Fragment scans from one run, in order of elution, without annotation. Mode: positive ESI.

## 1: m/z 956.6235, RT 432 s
184.0750 / 127; 762.6019 / 999; 956.6368 / 217

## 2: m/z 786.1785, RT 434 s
125.0012 / 42; 184.0741 / 999

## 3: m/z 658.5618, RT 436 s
187.1509 / 75; 201.1667 / 85; 203.1809 / 70; 267.2144 / 106; 269.2270 / 120; 285.2233 / 114; 287.2377 / 127; 337.2747 / 999; 339.2906 / 973; 359.2581 / 143; 361.2771 / 123; 623.5056 / 632; 641.5135 / 686; 658.5673 / 115

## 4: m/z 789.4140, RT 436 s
125.0012 / 44; 184.0740 / 999; 185.0763 / 107

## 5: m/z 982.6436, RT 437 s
184.0733 / 122; 788.6111 / 999; 982.6416 / 224

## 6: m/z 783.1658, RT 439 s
184.0739 / 999

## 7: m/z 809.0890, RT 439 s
184.0730 / 620; 624.5721 / 86; 624.6046 / 58; 625.5728 / 968; 748.5724 / 300; 749.5646 / 999

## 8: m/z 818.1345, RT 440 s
184.0745 / 508; 185.0749 / 147; 186.0799 / 92; 584.5787 / 41; 610.5809 / 42; 611.6061 / 84; 625.5886 / 28; 629.6083 / 42; 634.6231 / 64; 758.5991 / 85; 788.6218 / 47; 815.5953 / 48; 818.1352 / 999

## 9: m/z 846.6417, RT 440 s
184.0741 / 242; 663.5591 / 15; 788.6147 / 252; 843.9464 / 10; 846.6373 / 999

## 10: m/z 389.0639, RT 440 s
116.9688 / 298; 195.0360 / 999; 371.0536 / 149

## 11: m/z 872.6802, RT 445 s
184.0735 / 333; 813.5842 / 58; 814.6341 / 999

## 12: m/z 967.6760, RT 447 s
184.0738 / 170; 773.6521 / 999; 967.6785 / 252

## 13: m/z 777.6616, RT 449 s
139.0206 / 35; 184.0732 / 785; 185.0763 / 215; 186.0750 / 116; 186.0824 / 58; 187.0842 / 38; 198.0899 / 32; 385.2770 / 49; 386.2783 / 59; 392.3204 / 45; 777.6672 / 999

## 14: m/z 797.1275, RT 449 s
184.0725 / 347; 427.0154 / 68; 603.0231 / 667; 603.0559 / 40; 612.5760 / 122; 613.5735 / 752; 613.6019 / 81; 655.5615 / 168; 737.5562 / 999; 737.5883 / 267; 797.1348 / 509

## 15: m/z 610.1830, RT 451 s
147.0648 / 27; 221.0846 / 114; 266.9983 / 125; 281.0508 / 125; 326.9664 / 30; 355.0705 / 602; 400.9848 / 79; 415.0367 / 57; 489.0570 / 30; 577.1306 / 25; 610.1838 / 999

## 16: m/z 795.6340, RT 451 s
184.0739 / 15; 612.5698 / 104; 736.5579 / 245; 795.6315 / 999

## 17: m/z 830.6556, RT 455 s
125.0021 / 46; 184.0734 / 999; 184.0952 / 45; 185.0741 / 185; 387.2929 / 49; 689.6156 / 41; 749.5104 / 85; 771.4799 / 114; 771.5784 / 64; 772.5785 / 50; 772.6214 / 407

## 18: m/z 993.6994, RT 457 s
184.0734 / 178; 799.6664 / 999; 830.5334 / 79; 933.6284 / 659; 993.7097 / 105

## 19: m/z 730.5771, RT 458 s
294.3201 / 23; 307.2998 / 29; 313.2722 / 40; 339.2890 / 407; 364.2556 / 17; 367.3267 / 21; 392.2895 / 263; 392.3228 / 34; 462.2891 / 59; 462.3103 / 20; 466.3246 / 40; 589.5583 / 178; 712.5905 / 16; 730.5749 / 999

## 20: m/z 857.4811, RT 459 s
184.0680 / 70; 195.0351 / 698; 626.5883 / 999; 750.5702 / 561; 750.6101 / 175; 809.6730 / 61; 857.4786 / 987

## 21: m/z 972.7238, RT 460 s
264.2693 / 159; 612.6028 / 142; 630.6198 / 809; 648.6318 / 176; 789.6688 / 45; 792.6776 / 119; 810.6899 / 43; 954.7207 / 999

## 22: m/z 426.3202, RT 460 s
118.9211 / 18; 124.9972 / 15; 162.9477 / 175; 162.9721 / 8; 184.0738 / 18; 264.2688 / 157; 417.3124 / 104; 417.3393 / 40; 426.3216 / 999

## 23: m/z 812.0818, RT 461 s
184.0727 / 603; 185.0761 / 147; 586.5875 / 179; 628.5966 / 756; 628.6255 / 74; 751.5829 / 81; 752.5815 / 999

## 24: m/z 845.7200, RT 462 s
184.0735 / 208; 787.6649 / 999; 845.7086 / 216

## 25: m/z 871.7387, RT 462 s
184.0732 / 199; 813.6840 / 999; 871.7383 / 87

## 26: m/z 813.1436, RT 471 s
184.0743 / 999; 629.6023 / 45; 632.6312 / 45; 753.6028 / 98; 795.6783 / 57; 801.6774 / 63; 811.1068 / 64

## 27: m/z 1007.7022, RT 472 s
184.0731 / 129; 813.6804 / 999; 1007.7155 / 249

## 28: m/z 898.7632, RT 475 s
693.6188 / 90; 715.5992 / 237; 839.5921 / 999; 898.7700 / 539

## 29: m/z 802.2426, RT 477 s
125.0006 / 44; 184.0739 / 999; 783.6737 / 42

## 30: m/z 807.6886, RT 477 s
184.0727 / 86; 185.0759 / 11; 362.2817 / 11; 388.2901 / 10; 600.6060 / 10; 624.6266 / 88; 748.5682 / 8; 748.6186 / 205; 807.6900 / 999

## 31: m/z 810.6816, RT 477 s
184.0732 / 789; 262.2545 / 59; 264.2681 / 224; 612.6044 / 105; 616.5635 / 48; 627.5881 / 57; 630.6154 / 486; 648.6278 / 58; 751.5781 / 95; 792.6666 / 999; 808.0558 / 46

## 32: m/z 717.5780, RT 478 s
162.9490 / 11; 184.0710 / 54; 222.0251 / 26; 264.2712 / 37; 339.2906 / 108; 420.3224 / 183; 600.6046 / 42; 610.2534 / 14; 617.5168 / 145; 717.5809 / 999

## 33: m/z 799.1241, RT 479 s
184.0719 / 93; 217.0202 / 480; 264.2712 / 280; 411.0447 / 999; 411.0824 / 209; 587.0513 / 321; 605.0698 / 127; 618.6119 / 171; 780.6877 / 48; 799.1149 / 316

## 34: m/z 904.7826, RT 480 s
104.1082 / 32; 184.0730 / 154; 185.0799 / 30; 186.0783 / 12; 613.4652 / 17; 764.5927 / 19; 820.6774 / 10; 823.6583 / 24; 844.5553 / 25; 844.6025 / 10; 874.6125 / 30; 887.7292 / 10; 904.7850 / 999

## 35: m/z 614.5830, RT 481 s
313.2757 / 61; 314.2769 / 88; 315.2826 / 79; 339.2900 / 46; 340.2932 / 133; 341.2966 / 94; 578.5195 / 46; 579.5262 / 999

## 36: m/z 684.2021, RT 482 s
147.0651 / 21; 207.0328 / 33; 221.0846 / 62; 266.9993 / 31; 281.0521 / 47; 295.1032 / 18; 341.0188 / 242; 355.0695 / 140; 400.9856 / 33; 429.0880 / 356; 489.0587 / 15; 684.2021 / 999

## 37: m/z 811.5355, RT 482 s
184.0738 / 722; 217.0179 / 429; 262.2523 / 172; 263.2542 / 126; 617.5131 / 999; 617.5558 / 147; 628.5906 / 116; 630.6241 / 120; 631.6212 / 229; 649.6320 / 160; 752.5295 / 114; 752.6189 / 124; 792.6558 / 117; 793.6736 / 793

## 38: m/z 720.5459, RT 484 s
321.2110 / 142; 322.2149 / 103; 369.3456 / 38; 378.2369 / 57; 579.5357 / 469; 600.4924 / 24; 660.4958 / 247; 720.5475 / 999

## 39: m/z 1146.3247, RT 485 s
281.0519 / 37; 341.0193 / 49; 355.0697 / 92; 371.1037 / 109; 429.0868 / 81; 429.1075 / 23; 445.1183 / 126; 503.1086 / 62; 835.1676 / 40; 835.6730 / 50; 836.1789 / 62; 1111.2643 / 26; 1111.2955 / 149; 1146.3229 / 999

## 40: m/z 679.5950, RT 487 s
59.0639 / 912; 59.0856 / 54; 59.0889 / 57; 60.0677 / 58; 184.0713 / 101; 383.3304 / 58; 602.5663 / 37; 603.5924 / 147; 679.6033 / 999

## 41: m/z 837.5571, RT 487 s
643.5272 / 41; 654.6146 / 597; 778.6085 / 999

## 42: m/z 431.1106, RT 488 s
116.9691 / 189; 152.9907 / 49; 195.0363 / 714; 237.0837 / 999

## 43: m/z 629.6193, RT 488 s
195.0437 / 80; 253.2686 / 181; 262.2515 / 999; 263.2514 / 716; 264.2673 / 569; 265.2737 / 464; 280.2632 / 48; 611.5946 / 423

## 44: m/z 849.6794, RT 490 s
125.0053 / 83; 184.0737 / 665; 264.2733 / 66; 614.6232 / 73; 666.6010 / 67; 666.6266 / 76; 724.3477 / 30; 790.6122 / 247; 815.7053 / 74; 849.6746 / 999

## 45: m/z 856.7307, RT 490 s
184.0726 / 801; 632.6287 / 42; 694.6717 / 131; 761.4993 / 46; 761.5227 / 46; 773.5455 / 162; 796.5446 / 70; 797.5816 / 105; 797.6061 / 92; 797.6306 / 141; 835.1253 / 48; 838.6933 / 108; 856.7298 / 999

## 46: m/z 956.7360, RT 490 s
264.2813 / 42; 614.6144 / 127; 762.5818 / 776; 762.6403 / 141; 956.7275 / 999

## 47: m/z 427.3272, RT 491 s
86.1036 / 36; 162.9471 / 420; 264.2832 / 95; 418.3263 / 299; 418.3562 / 120; 427.3249 / 999

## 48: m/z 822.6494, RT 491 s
184.0732 / 123; 609.6388 / 82; 615.6227 / 42; 639.6470 / 332; 730.3688 / 46; 762.6357 / 140; 763.6356 / 999; 763.6763 / 62; 820.1012 / 81; 822.6388 / 707

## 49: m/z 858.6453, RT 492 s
184.0739 / 112; 376.4134 / 17; 385.2737 / 340; 474.3687 / 241; 508.2871 / 28; 717.6174 / 61; 837.6614 / 17; 858.6360 / 999

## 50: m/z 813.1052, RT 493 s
184.0724 / 418; 264.2701 / 348; 265.2855 / 262; 266.2755 / 197; 282.2799 / 135; 601.0250 / 591; 603.0307 / 394; 618.0089 / 333; 618.9833 / 300; 619.0193 / 999; 631.6191 / 303; 632.6085 / 842; 632.6671 / 202

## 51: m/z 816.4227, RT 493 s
125.0006 / 47; 184.0737 / 999; 185.0777 / 77; 797.6917 / 50

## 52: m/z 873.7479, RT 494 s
184.0726 / 202; 813.5962 / 44; 814.5792 / 44; 815.6981 / 999; 873.7419 / 186

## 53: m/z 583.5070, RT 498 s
57.0733 / 37; 95.0867 / 24; 195.0371 / 589; 279.2733 / 285; 371.0512 / 156; 371.0609 / 94; 539.2466 / 113; 583.5013 / 999

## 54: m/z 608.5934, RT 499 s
236.2336 / 289; 236.2400 / 106; 254.2426 / 110; 560.5599 / 55; 572.6036 / 165; 590.5877 / 999; 608.5978 / 663

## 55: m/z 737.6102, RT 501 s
59.0669 / 42; 165.0901 / 71; 432.2785 / 344; 702.5702 / 803; 737.6163 / 999

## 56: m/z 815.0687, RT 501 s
184.0732 / 92; 264.2669 / 256; 265.2704 / 122; 266.2763 / 69; 427.0099 / 163; 603.0286 / 404; 616.6234 / 142; 621.0394 / 393; 634.6433 / 384; 652.6431 / 84; 794.6839 / 127; 796.6920 / 999; 797.0631 / 260; 815.0620 / 92

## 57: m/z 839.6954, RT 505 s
217.0164 / 37; 644.5945 / 48; 645.5403 / 27; 645.5967 / 284; 656.6293 / 78; 780.6196 / 189; 839.6954 / 999

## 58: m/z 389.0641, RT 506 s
116.9688 / 375; 134.9790 / 50; 195.0362 / 999; 371.0548 / 155

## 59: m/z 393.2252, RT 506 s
71.0969 / 145; 116.9702 / 636; 149.0240 / 943; 195.0343 / 999; 199.0505 / 242; 217.0197 / 84; 310.1543 / 302

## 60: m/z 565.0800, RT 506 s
195.0362 / 290; 310.9980 / 94; 329.0088 / 149; 371.0549 / 999; 565.0793 / 77

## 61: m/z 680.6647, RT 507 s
59.0636 / 158; 59.0875 / 10; 264.2757 / 11; 551.3163 / 12; 604.5905 / 13; 604.6096 / 36; 607.3901 / 25; 662.5759 / 7; 662.6376 / 24; 663.4468 / 14; 670.6119 / 119; 670.6383 / 14; 678.5437 / 10; 680.6652 / 999

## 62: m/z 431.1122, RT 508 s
116.9685 / 217; 134.9759 / 60; 195.0359 / 760; 237.0836 / 999; 431.1086 / 109

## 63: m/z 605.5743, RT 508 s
236.2382 / 273; 237.2404 / 179; 250.2540 / 94; 251.2566 / 73; 252.2667 / 118; 253.2757 / 72; 264.2677 / 999; 265.2715 / 801; 282.2795 / 158; 283.2829 / 66; 341.3618 / 69; 575.5951 / 52; 587.5939 / 424

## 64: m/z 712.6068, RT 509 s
267.2701 / 92; 339.2910 / 153; 343.2520 / 157; 369.3512 / 144; 413.3229 / 57; 605.5624 / 116; 645.5922 / 48; 645.6031 / 107; 677.5689 / 999

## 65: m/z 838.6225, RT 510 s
217.0176 / 86; 644.5930 / 999; 779.6019 / 68; 838.6273 / 666

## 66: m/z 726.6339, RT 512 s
369.3555 / 738; 551.5469 / 226; 667.4910 / 496; 726.6264 / 999

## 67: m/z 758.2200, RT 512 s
147.0658 / 22; 207.0323 / 19; 221.0843 / 35; 267.0002 / 14; 281.0516 / 185; 295.1050 / 12; 326.9643 / 15; 341.0184 / 96; 355.0687 / 57; 415.0393 / 56; 429.0877 / 98; 503.1085 / 147; 741.1985 / 12; 758.2225 / 999

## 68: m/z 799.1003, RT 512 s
217.0184 / 523; 411.0465 / 999; 587.0537 / 181; 605.0737 / 285; 781.0829 / 81; 799.1090 / 123

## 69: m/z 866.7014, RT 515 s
184.0737 / 60; 217.0188 / 40; 671.6136 / 101; 672.6229 / 491; 683.6565 / 34; 807.6425 / 51; 848.6988 / 54; 866.7026 / 999

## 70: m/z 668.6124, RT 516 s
265.2638 / 75; 278.2897 / 218; 339.2794 / 170; 368.3772 / 59; 369.3342 / 409; 633.5802 / 999; 633.6104 / 155; 650.6341 / 157; 650.6518 / 747

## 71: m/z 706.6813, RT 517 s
59.0649 / 128; 184.0733 / 8; 333.2842 / 10; 339.2934 / 26; 385.3491 / 13; 407.3167 / 14; 580.3674 / 9; 630.6196 / 33; 648.6315 / 22; 671.5326 / 6; 671.5778 / 17; 689.5741 / 21; 704.4450 / 23; 706.6814 / 999

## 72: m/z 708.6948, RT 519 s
59.0604 / 10; 59.0676 / 26; 708.6983 / 999

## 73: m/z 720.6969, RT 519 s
59.0671 / 132; 184.0727 / 126; 335.2217 / 48; 579.5371 / 999; 720.6949 / 967

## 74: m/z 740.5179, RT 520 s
59.0615 / 80; 282.2811 / 814; 282.3074 / 44; 361.2762 / 999; 658.6156 / 660; 740.5285 / 497

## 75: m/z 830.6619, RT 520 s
116.9692 / 64; 184.0730 / 222; 195.0362 / 999

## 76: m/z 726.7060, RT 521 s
59.0605 / 456; 165.0923 / 297; 308.2986 / 116; 310.3088 / 465; 357.1989 / 374; 358.1994 / 999; 369.3523 / 254; 427.3547 / 409; 685.5521 / 691; 709.6039 / 351

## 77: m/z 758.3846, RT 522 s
184.0748 / 73; 281.0500 / 6; 429.0849 / 9; 503.1062 / 6; 741.2117 / 12; 756.1563 / 6; 758.3862 / 999

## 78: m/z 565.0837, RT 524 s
116.9689 / 48; 195.0357 / 304; 310.9986 / 64; 329.0065 / 144; 371.0534 / 999; 565.0844 / 78

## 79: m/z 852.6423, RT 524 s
217.0181 / 97; 658.6098 / 999; 793.6170 / 43; 852.6362 / 431

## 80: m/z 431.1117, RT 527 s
116.9688 / 143; 195.0367 / 507; 237.0829 / 999; 431.1122 / 63

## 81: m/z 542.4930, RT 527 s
165.0914 / 778; 165.1060 / 163; 222.9886 / 63; 225.0027 / 211; 225.0097 / 771; 507.3268 / 571; 507.3514 / 999; 524.3777 / 806

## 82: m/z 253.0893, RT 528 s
59.0643 / 378; 116.9685 / 788; 134.9790 / 66; 195.0359 / 999; 253.0903 / 101

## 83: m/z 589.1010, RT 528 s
201.0455 / 361; 395.0739 / 999; 589.1052 / 105

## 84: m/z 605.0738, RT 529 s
217.0178 / 999; 411.0476 / 859; 587.0591 / 89; 605.0708 / 172

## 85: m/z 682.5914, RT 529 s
237.0773 / 54; 310.3118 / 41; 383.3091 / 138; 383.3477 / 69; 409.3293 / 197; 437.3651 / 122; 521.4540 / 27; 549.4871 / 210; 577.5055 / 56; 577.5229 / 328; 646.6420 / 149; 647.5947 / 30; 664.6563 / 362; 682.5938 / 999

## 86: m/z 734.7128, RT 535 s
59.0704 / 97; 131.1007 / 32; 184.0724 / 717; 463.3728 / 121; 463.3938 / 91; 519.4345 / 64; 573.4943 / 304; 609.2577 / 185; 632.6337 / 35; 633.6328 / 390; 674.6556 / 305; 704.6204 / 37; 716.6157 / 38; 734.7043 / 999

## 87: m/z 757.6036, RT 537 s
184.0728 / 213; 672.6237 / 999; 757.6033 / 180

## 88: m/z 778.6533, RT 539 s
193.0164 / 43; 221.0483 / 185; 461.2936 / 70; 473.3292 / 297; 491.3414 / 47; 575.5060 / 78; 710.3828 / 143; 725.6055 / 86; 731.5849 / 65; 743.6205 / 966; 760.6415 / 47; 761.6246 / 47; 761.6418 / 51; 778.6560 / 999

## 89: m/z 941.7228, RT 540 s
184.0733 / 149; 685.5626 / 27; 893.7159 / 12; 938.7913 / 8; 941.7192 / 999

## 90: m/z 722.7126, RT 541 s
59.0647 / 138; 278.2841 / 16; 397.2728 / 7; 581.5428 / 9; 646.6473 / 52; 720.4797 / 14; 722.7100 / 999

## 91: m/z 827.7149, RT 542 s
184.0728 / 92; 259.2058 / 11; 261.2212 / 25; 311.2614 / 14; 549.4865 / 121; 571.4712 / 116; 573.4839 / 35; 643.4706 / 23; 767.4932 / 13; 809.6913 / 42; 827.7054 / 999

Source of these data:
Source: Homo sapiens
Sample: material: plasma; method: QTOF positive mode
Data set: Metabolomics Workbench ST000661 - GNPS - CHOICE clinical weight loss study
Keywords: Metabolomics Workbench, ST000661, MS analysis
Repository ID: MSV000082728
